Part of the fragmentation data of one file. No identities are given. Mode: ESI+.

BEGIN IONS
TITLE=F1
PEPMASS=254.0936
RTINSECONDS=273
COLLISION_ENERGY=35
84.9613 191
86.0607 391
89.0608 91
98.0970 999
132.9039 102
254.0943 656
END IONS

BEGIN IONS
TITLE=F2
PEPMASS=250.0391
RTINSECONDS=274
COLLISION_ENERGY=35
59.0500 723
84.9603 652
143.9987 214
202.9684 180
217.9897 999
219.9865 630
233.0169 480
235.0143 257
END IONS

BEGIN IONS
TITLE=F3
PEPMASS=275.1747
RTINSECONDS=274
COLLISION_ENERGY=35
72.0816 999
160.0756 277
216.1051 75
273.1692 31
275.1761 235
END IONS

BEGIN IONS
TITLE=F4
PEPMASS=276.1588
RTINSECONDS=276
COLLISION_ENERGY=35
126.1296 523
127.1326 32
135.0459 303
147.0816 36
149.0255 178
175.0754 355
177.0922 43
205.0859 254
206.0914 43
276.1596 999
END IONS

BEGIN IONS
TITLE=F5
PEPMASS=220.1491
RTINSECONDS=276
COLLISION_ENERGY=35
59.0503 153
87.0447 999
90.9781 566
177.0971 470
178.1034 693
220.1499 942
END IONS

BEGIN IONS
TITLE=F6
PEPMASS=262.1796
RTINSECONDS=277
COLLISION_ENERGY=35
58.0661 211
90.9772 397
131.0495 323
149.0620 49
173.0963 213
205.1249 78
230.1548 166
262.1801 999
END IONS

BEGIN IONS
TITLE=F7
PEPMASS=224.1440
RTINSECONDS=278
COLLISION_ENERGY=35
56.9433 70
72.9386 163
84.9612 277
87.0456 152
89.0610 54
97.9703 119
109.0452 591
113.9640 999
123.0259 113
131.9743 350
136.0561 253
141.9587 521
143.9980 84
148.0578 114
149.0255 104
159.9693 551
162.0089 57
163.0815 157
164.0874 461
177.0971 146
178.1048 142
179.0894 165
206.1341 994
207.1407 164
224.1448 713
END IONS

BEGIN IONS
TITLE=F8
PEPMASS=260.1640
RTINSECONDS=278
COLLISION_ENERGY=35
70.0665 136
90.9772 396
101.0609 49
112.1124 999
236.0483 46
END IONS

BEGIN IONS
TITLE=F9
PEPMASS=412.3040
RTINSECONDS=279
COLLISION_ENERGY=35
83.0867 133
100.0769 195
100.1129 704
111.0454 260
128.0720 292
141.1161 191
182.1542 504
182.1566 459
209.1675 256
210.1490 999
210.1521 811
211.1549 123
227.1782 215
268.2177 127
326.2846 300
331.7505 182
340.2649 274
395.2826 205
403.7917 489
403.7983 373
404.2959 108
404.2986 306
412.3051 570
END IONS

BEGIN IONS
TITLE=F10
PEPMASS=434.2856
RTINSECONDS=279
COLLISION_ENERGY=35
434.2863 999
END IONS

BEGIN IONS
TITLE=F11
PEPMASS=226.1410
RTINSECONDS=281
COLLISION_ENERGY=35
81.0712 156
84.9562 66
84.9607 337
90.9772 999
91.0555 112
95.0870 204
102.9717 69
109.1030 173
113.9645 333
121.1024 65
131.9756 136
141.9605 191
143.9985 149
149.1343 75
158.9656 135
159.9714 214
162.0093 67
209.1192 72
226.1409 366
226.1445 185
END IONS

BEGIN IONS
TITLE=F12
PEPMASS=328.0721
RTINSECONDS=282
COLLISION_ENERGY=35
70.0664 42
72.0816 280
73.0854 14
84.0815 83
90.9779 16
98.9847 999
116.9961 14
126.1279 555
127.1329 50
147.0441 154
148.0488 14
174.9926 99
176.0833 569
177.0869 98
184.9600 61
186.9579 160
198.9422 51
200.9370 177
251.0033 14
257.0036 41
326.0751 245
328.0732 690
END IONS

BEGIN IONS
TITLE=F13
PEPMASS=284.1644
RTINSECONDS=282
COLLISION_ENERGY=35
169.0660 858
182.0759 114
197.1004 999
226.1276 288
END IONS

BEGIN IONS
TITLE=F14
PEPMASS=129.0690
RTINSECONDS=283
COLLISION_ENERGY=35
57.0710 79
70.0664 76
72.0455 74
74.0976 81
87.0054 133
88.0763 999
89.0612 173
89.0716 237
129.0701 385
END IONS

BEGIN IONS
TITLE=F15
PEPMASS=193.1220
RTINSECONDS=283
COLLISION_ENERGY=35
59.0501 171
68.9836 25
82.0145 56
86.9944 77
87.0455 16
89.0604 93
100.0250 156
101.0267 14
102.0227 31
105.0038 76
107.0023 15
110.0105 125
111.0116 17
112.0081 28
118.0366 42
128.0195 999
129.0206 189
130.0187 206
133.0876 24
135.0821 18
146.0319 192
147.0309 32
148.0294 55
151.0361 62
165.0911 29
178.1017 37
193.1254 34
END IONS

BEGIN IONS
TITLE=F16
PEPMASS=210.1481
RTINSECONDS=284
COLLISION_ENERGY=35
56.9657 20
59.0501 20
84.9604 999
85.9637 34
86.9563 24
86.9656 15
87.0454 10
88.9532 73
102.9707 167
106.9648 13
120.9811 44
125.9864 137
126.9914 10
129.9796 16
143.9969 239
145.0009 25
147.9919 19
162.0073 32
165.0910 49
178.0988 51
193.1224 145
194.1258 24
END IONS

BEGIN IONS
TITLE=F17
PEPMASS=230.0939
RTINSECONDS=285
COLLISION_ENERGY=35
178.1013 311
185.0362 672
198.0453 346
213.0677 999
215.0673 291
END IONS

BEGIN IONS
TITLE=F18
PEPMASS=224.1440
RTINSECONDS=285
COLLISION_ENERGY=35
56.9433 51
72.9386 130
84.9613 199
87.0457 142
90.9490 81
113.9641 999
131.9743 260
141.9587 426
149.0254 46
159.9715 479
162.0098 98
224.1445 570
END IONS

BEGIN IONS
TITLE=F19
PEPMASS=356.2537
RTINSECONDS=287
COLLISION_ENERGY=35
90.9782 683
100.1134 508
114.0922 999
210.1516 588
288.9242 214
348.2474 229
356.2587 344
END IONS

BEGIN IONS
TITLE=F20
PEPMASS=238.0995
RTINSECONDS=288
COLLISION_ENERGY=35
89.0611 133
109.0452 999
110.0495 95
194.0994 95
213.0677 287
215.0679 105
END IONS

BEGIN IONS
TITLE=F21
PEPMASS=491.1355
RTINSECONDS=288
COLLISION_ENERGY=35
70.0659 558
90.9781 188
220.9353 127
239.0737 181
268.0779 219
269.0828 80
418.0733 276
420.0626 999
421.0733 195
END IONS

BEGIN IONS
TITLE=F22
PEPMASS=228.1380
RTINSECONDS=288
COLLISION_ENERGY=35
90.9773 282
109.1023 77
155.0504 298
168.0603 117
183.0817 764
184.0875 99
195.1396 66
196.0894 194
211.1128 999
212.1196 142
END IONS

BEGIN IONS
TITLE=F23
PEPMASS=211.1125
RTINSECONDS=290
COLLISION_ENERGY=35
59.0505 93
84.9604 999
85.9647 84
86.9564 180
86.9655 81
87.0454 60
88.0763 139
88.9532 654
89.0611 67
98.9856 34
102.9708 147
106.9638 162
125.0412 37
125.9881 103
129.9807 79
143.9967 205
147.9899 150
155.0501 108
168.0603 70
183.0846 251
195.1407 62
196.0920 35
211.1159 113
END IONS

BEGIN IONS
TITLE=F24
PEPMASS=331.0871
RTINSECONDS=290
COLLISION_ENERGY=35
90.9782 95
98.9847 999
226.1273 177
275.0381 171
290.0643 48
308.0729 366
310.0747 122
END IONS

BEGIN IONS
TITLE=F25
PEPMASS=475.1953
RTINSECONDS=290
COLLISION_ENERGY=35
109.0452 999
110.0499 71
138.0714 579
198.0443 241
213.0677 633
214.0718 123
215.0681 104
475.1962 479
END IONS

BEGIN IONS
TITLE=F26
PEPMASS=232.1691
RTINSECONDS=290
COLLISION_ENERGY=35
86.0979 202
91.0556 101
111.0457 263
155.0726 341
173.0835 499
217.1071 999
END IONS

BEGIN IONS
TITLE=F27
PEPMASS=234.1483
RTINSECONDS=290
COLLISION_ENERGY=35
72.0816 999
101.0612 173
152.9497 183
155.0713 70
170.9578 454
217.1070 254
END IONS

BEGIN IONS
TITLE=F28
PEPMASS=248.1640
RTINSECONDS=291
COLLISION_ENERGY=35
57.0711 51
59.0500 251
72.0816 999
73.0854 52
84.9603 583
102.9715 98
125.9874 52
143.9967 160
END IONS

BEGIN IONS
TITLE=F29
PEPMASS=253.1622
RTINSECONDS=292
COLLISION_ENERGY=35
59.0505 397
72.0815 999
84.9611 355
101.0607 205
END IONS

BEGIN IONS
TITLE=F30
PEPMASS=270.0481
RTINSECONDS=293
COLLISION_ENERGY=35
131.0730 999
132.0571 206
132.0775 57
158.0965 153
173.1201 352
230.0023 32
270.0486 243
END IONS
